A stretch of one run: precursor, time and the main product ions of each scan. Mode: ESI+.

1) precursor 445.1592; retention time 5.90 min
171.0704:779 189.1091:728 208.9802:728 231.0217:999 231.0916:779 233.2569:796 271.1262:745 273.9914:796 283.2666:779 308.8275:711 357.1459:931 358.1433:847 386.9609:694 417.3689:711

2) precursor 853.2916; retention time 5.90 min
170.0281:836 226.9550:754 294.9239:857 313.1938:857 335.2045:775 337.0984:836 338.1150:999 339.0782:795 426.8225:897 489.1375:917 537.3967:754 540.3915:836 541.7109:917 651.0618:734

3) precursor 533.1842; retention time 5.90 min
107.0019:999 159.9643:596 173.0047:666 200.9990:578 236.0007:841 261.1137:561 270.2061:789 315.2295:753 340.0500:649 389.0465:578 404.2350:420 436.3029:701 450.3661:578 515.4705:719

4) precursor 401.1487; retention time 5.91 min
99.0442:315 123.0041:233 182.0815:281 240.2234:356 255.1756:335 262.0343:260 269.7842:239 278.3075:205 283.2645:999 296.2858:233 308.8765:301 327.1999:281 386.0961:301 398.3900:253

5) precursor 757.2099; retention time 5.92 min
245.0940:635 285.3102:527 331.1756:999 383.6636:527 396.9175:729 419.2414:662 463.1820:486 493.0717:554 538.3946:540 621.0723:513 626.8641:540 649.8841:567 724.8010:527 734.9633:675

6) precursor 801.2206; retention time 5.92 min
140.0620:392 173.0466:392 217.1579:411 240.9643:382 243.0046:382 291.2003:392 343.1178:392 345.0819:548 356.8714:460 357.1497:362 407.1876:597 532.1415:382 537.3932:999 779.8900:450

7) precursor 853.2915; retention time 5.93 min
156.9454:571 178.2162:728 254.2196:628 309.8742:770 338.2541:557 339.0782:642 372.8834:571 407.1855:671 423.1585:742 439.1553:628 456.1414:557 512.8801:770 537.3997:999 590.7397:685

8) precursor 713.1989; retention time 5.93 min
155.0661:847 184.1121:694 243.1287:830 271.1524:999 277.2129:661 279.0750:661 288.9221:796 289.0675:881 385.1737:830 399.2008:864 407.1925:779 463.2463:847 537.4003:847 565.1434:796

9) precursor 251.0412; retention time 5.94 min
103.0573:331 105.0742:496 133.0660:999 135.0737:204 167.0927:32 194.0650:235 224.0006:153

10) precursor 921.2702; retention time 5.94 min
229.9404:85 290.9826:76 407.1796:999 408.1860:303 409.1906:104 433.9490:95 451.9557:85 537.3916:563 538.3914:178 539.3834:101 565.9500:107 677.9688:140 789.9808:209 838.9498:81

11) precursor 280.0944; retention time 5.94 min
109.0664:272 109.0997:299 112.9223:251 141.0908:347 150.0911:591 152.1014:211 152.1186:292 171.8078:217 194.0705:285 195.0857:619 197.0960:353 206.1358:360 224.1251:999 225.1239:632

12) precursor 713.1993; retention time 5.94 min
111.0374:763 155.0736:781 171.0547:836 214.1184:727 276.0411:799 366.9845:799 371.1535:999 376.1920:818 391.3503:945 407.1774:927 464.2535:836 557.8336:672 655.3447:799 711.2179:727

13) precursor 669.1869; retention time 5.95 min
99.9076:894 133.0986:824 155.0413:876 170.0930:789 184.1067:806 284.8701:789 287.1606:859 296.9028:824 321.1440:999 347.1666:824 436.2078:772 654.7997:911 660.7412:789 666.4270:772

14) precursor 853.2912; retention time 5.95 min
107.9655:999 248.7405:884 269.9935:730 314.9574:788 371.1681:711 461.9706:884 492.0204:961 515.8638:826 528.3881:788 535.0011:692 561.0959:865 611.9745:768 725.8463:768 772.2775:788

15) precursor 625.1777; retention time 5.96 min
112.0463:737 171.0598:933 177.0860:672 186.0778:655 200.0914:688 229.9795:721 251.1317:786 271.1588:835 329.8367:753 359.2061:918 371.1699:688 452.1500:999 537.3743:672 553.2900:852

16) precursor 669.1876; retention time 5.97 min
141.0907:711 148.0855:745 155.1057:982 175.0315:999 235.1208:795 350.1543:830 370.2782:830 371.1675:745 408.2019:694 439.2343:948 464.2489:745 480.9100:711 537.4066:762 666.4523:694

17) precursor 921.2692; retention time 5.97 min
250.9236:178 321.9325:201 407.1774:999 408.1820:237 524.1325:152 537.3881:679 538.3896:415 547.9681:152 643.0876:198 652.4688:155 657.8688:188 677.9785:326 678.9633:175 717.3025:198

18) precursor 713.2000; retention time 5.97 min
192.0130:893 220.9369:701 292.8493:723 310.3016:723 371.1686:999 375.9409:701 408.2944:701 441.2889:914 443.8262:957 501.2456:744 533.1104:850 564.1074:701 612.4518:786 711.4086:829

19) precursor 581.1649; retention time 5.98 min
111.0427:659 127.0353:954 155.0683:999 156.0691:545 188.0652:579 199.0963:534 200.1001:659 215.0933:568 234.9716:613 243.1173:897 291.0269:545 471.2658:522 477.5123:613 565.2668:591

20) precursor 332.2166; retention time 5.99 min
103.0574:469 105.0368:321 161.0032:330 177.0916:400 203.0424:530 215.0164:391 240.2669:791 263.1052:391 266.9804:400 278.0886:400 302.0983:356 304.9785:469 305.0773:999 319.1074:304

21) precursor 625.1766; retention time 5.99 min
123.1234:594 143.0837:526 303.1426:526 371.1640:729 387.1726:635 391.1971:526 393.2744:567 454.0995:608 488.1040:567 513.2637:500 537.3997:999 582.3148:662 622.4274:985 623.4396:810

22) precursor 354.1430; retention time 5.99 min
97.0636:392 105.0898:588 119.0826:548 130.0488:470 136.1095:382 147.1185:401 159.0793:401 163.0372:392 182.1078:500 182.1246:999 183.1359:460 192.1181:353 201.0697:441 232.9289:421

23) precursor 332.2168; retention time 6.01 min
132.0561:216 177.0387:185 188.1527:147 199.1160:204 203.0377:297 240.2691:629 241.2784:166 253.0155:193 268.0679:201 278.0722:162 303.1047:158 305.0800:999 306.0799:150 317.1233:147

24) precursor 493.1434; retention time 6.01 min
141.0579:774 142.0602:725 161.0841:741 199.0880:951 200.1002:677 218.2623:757 246.1018:886 262.9731:757 287.1492:709 336.1640:838 385.1663:934 422.1526:822 437.1854:838 491.3459:999

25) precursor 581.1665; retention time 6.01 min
164.9210:819 171.0706:819 187.9507:839 215.1100:919 257.9782:859 261.8253:899 383.0991:919 405.1645:739 422.1772:919 463.1827:999 497.5817:759 521.1078:739 578.3884:819 579.3652:739

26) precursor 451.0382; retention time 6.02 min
129.0724:144 155.9922:127 188.0654:150 190.0247:127 236.0010:130 247.0925:144 276.1539:127 365.8345:130 387.2395:159 405.2245:147 423.1837:233 423.2656:168 428.1935:124 449.2896:999

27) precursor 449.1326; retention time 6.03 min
95.0895:743 127.0355:756 136.9167:564 162.0151:615 173.0076:564 190.0247:679 205.1315:615 220.9936:589 225.9323:679 255.0012:576 301.0845:615 351.1279:999 362.1513:640 424.1547:884

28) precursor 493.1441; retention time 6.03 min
195.1064:724 222.0155:796 242.0039:651 246.0831:681 287.1492:666 317.9922:941 353.0734:681 357.1422:999 365.1420:825 367.1338:622 371.1527:637 381.2043:637 405.1737:768 464.0055:637

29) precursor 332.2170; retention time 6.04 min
119.0805:466 124.0882:229 144.0497:279 177.0281:390 203.0339:474 219.0363:262 233.0810:254 236.8334:262 240.1868:398 240.2697:999 241.2707:296 284.0682:381 300.7151:423 305.0785:296

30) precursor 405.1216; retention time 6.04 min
119.0870:532 122.0591:806 133.0667:999 163.9079:338 183.0445:806 195.0758:693 236.1570:661 276.8787:500 283.2670:467 294.1285:338 331.0892:354 367.6602:773 401.1921:564 403.1958:354

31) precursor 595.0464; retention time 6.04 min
207.7940:705 217.0878:979 312.3038:842 371.1565:764 390.1353:803 405.2326:686 409.2368:882 495.5283:529 534.1874:529 536.2686:999 557.5712:764 569.9996:901 591.2681:548 592.4041:979

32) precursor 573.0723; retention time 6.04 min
149.0247:900 150.0248:396 217.0854:405 235.0950:999 236.1019:459 297.0404:621 299.0504:504 321.1690:585 332.1512:459 355.1633:441 357.1577:459 371.1592:558 469.1600:549 470.1823:360

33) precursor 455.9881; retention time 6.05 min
160.0917:368 163.0630:484 169.0591:337 210.0493:463 224.9790:515 268.8799:473 290.1417:515 317.2013:484 319.0507:536 322.6514:347 371.1624:999 373.1646:389 374.1610:337 407.1580:421

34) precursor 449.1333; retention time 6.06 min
149.0246:586 175.9572:672 191.0328:620 199.0851:620 222.9812:775 253.0566:810 310.0428:603 365.1387:999 369.1384:620 387.1595:655 402.1743:775 403.1557:689 437.1894:982 446.1529:620

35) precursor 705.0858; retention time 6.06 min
231.1736:336 317.2011:353 342.2450:344 353.3950:362 357.1012:396 357.1489:620 358.1511:336 371.1616:999 372.1579:344 386.9848:353 405.1523:344 537.4167:362 537.8320:370 592.1248:344

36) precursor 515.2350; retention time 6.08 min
104.9990:303 105.0124:333 128.9549:318 133.0284:355 137.0541:311 143.0169:999 144.0257:355 145.0118:348 161.0293:363 190.1564:400 221.1001:355 315.0426:414 339.2032:311 402.8482:407

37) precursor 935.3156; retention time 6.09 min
127.1150:62 158.0171:66 231.0315:61 321.1450:278 322.1439:116 339.0933:66 368.9244:61 419.1870:140 420.0533:64 421.2314:999 422.2299:357 423.2549:64 537.3926:115 815.0729:64

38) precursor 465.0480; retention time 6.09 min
153.0186:484 161.0311:463 223.0576:474 268.9941:433 307.9123:556 347.1040:515 359.0522:484 365.1724:484 371.1718:433 401.1583:443 403.2318:453 413.2932:433 419.1781:999 463.2298:525

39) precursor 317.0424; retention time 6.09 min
126.9535:309 141.0237:51 162.9740:999 175.0371:422 216.9865:741 233.1053:309 234.9911:587 246.1299:360 253.0028:278

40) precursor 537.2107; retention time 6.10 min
111.0397:835 170.0959:908 236.1846:908 300.1530:908 321.1767:781 336.9346:835 369.2038:999 371.1602:763 371.1898:763 411.1638:817 468.7120:745 485.0884:799 492.0920:763 535.3383:853

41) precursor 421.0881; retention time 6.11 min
141.0898:295 146.9818:999 147.0197:248 149.0201:248 157.0405:288 203.0452:288 221.0529:778 234.1123:342 277.1207:603 320.8594:349 321.1429:389 322.1451:268 323.1463:302 419.1770:268

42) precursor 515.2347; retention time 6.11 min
115.0185:668 125.1147:290 133.0208:154 143.0157:999 145.0192:242 157.9597:230 234.1519:266 243.0206:225 262.1401:284 368.0421:183 372.1543:254 412.1451:248 470.1393:213 513.4215:207

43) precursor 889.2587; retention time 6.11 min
371.1606:348 372.1654:99 375.1606:339 388.1410:86 389.1727:93 390.0215:93 439.1228:107 459.0122:103 537.2695:93 537.3927:999 538.3978:371 539.3779:179 540.3873:93 612.8032:116

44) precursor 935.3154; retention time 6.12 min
203.0503:222 316.3867:200 321.1509:244 339.0678:215 371.1513:248 419.1868:372 420.1914:270 421.2326:999 423.1963:175 508.2087:190 509.2636:197 538.4049:197 673.3314:171 728.3539:179

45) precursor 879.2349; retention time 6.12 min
129.9808:71 226.9507:86 235.7657:114 243.1168:74 331.1872:77 364.4503:71 365.1349:999 366.1335:493 385.1671:95 430.9699:77 537.3976:420 538.3954:286 540.4434:86 585.1237:77

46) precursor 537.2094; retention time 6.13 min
140.9610:704 165.0233:671 207.0286:868 234.9974:770 277.0244:688 302.1526:589 348.0280:589 369.2051:999 380.7925:786 387.1651:770 479.5110:557 494.7400:720 507.3115:917 526.6198:622

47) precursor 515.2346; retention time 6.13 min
97.1186:195 98.8740:225 105.0022:235 115.0203:599 143.0166:999 158.9592:200 174.1220:180 215.1859:195 290.0468:260 298.1769:205 361.2126:180 375.9340:225 464.3485:200 471.2618:200

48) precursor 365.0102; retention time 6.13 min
152.1115:371 168.9841:144 193.0490:330 194.0098:350 199.0402:999 206.8654:319 319.9721:51

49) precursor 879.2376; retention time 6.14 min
135.0045:134 223.1230:96 263.0925:101 270.9825:158 360.8740:117 365.1358:999 366.1385:644 367.1380:192 371.1886:113 372.1579:108 401.1483:110 537.3915:635 538.4832:108 539.4091:127

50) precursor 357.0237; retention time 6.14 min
194.9035:999 292.1793:805

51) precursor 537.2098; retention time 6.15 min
193.8323:726 217.7891:726 223.1170:890 229.0843:854 253.0059:999 260.1180:926 298.1527:817 322.2010:672 323.7246:708 357.1313:926 398.6884:708 405.1483:672 426.7737:926 502.3298:726

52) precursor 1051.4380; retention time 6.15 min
371.1664:26 537.3943:999 538.3944:260 539.3942:134 540.3929:27

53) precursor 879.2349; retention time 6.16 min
146.9014:46 158.8137:46 184.9775:58 216.9646:47 243.1025:45 287.9624:43 365.1335:999 366.1381:189 367.1434:75 371.1567:89 385.1758:54 537.3946:116 538.3881:95 625.6794:47

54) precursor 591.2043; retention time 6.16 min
200.1030:595 209.0207:595 271.1494:883 277.1403:538 296.3409:480 357.1463:768 358.1475:749 365.1266:710 371.1600:634 387.1297:730 502.3699:500 503.0973:595 527.3547:826 537.3982:999

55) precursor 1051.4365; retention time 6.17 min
537.3921:999 538.3939:397 538.4909:21 539.3939:133 540.3853:37

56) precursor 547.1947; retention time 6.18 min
110.9766:552 112.9604:517 119.0694:552 227.1901:400 251.9430:247 277.2128:247 290.9078:447 305.1694:376 357.1421:999 371.1367:317 373.1678:564 377.2427:623 479.2487:411 507.2927:306

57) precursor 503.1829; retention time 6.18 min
128.9521:493 160.0801:766 200.9482:657 208.0777:506 314.9856:999 342.8781:561 365.1414:493 371.1588:547 381.1065:506 401.1635:520 424.1826:643 460.1713:753 501.2324:643 501.3883:862

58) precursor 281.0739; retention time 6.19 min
104.0111:322 122.0287:329 124.0354:375 149.0237:282 168.0269:999 168.0975:221 169.0327:295 171.0963:241 177.1523:94 206.2044:309 207.0942:228 222.1101:248 225.1130:221

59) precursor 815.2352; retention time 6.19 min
200.1027:701 201.1034:648 297.1600:684 311.1261:771 372.1688:648 388.1637:666 440.1735:806 537.3963:999 661.2527:701 682.0180:753 709.1704:736 714.8156:701 731.6863:718 787.7241:631

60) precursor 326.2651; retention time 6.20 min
102.9241:279 107.0555:348 116.1450:410 144.9706:379 182.9447:348 184.1986:356 184.9422:263 186.2220:999 190.1260:341 218.9772:325 227.9138:271 250.9648:434 284.2893:317 323.1123:333

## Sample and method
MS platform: maXis
Preparation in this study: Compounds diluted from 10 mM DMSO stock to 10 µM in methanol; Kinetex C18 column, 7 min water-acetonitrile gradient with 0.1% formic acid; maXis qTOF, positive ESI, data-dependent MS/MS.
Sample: method: Bruker maXis qTOF, positive ESI, C18 reversed phase LC-MS/MS; material: natural product library compound MLS001141399; run type: standard
Data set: NIH Natural Products Library
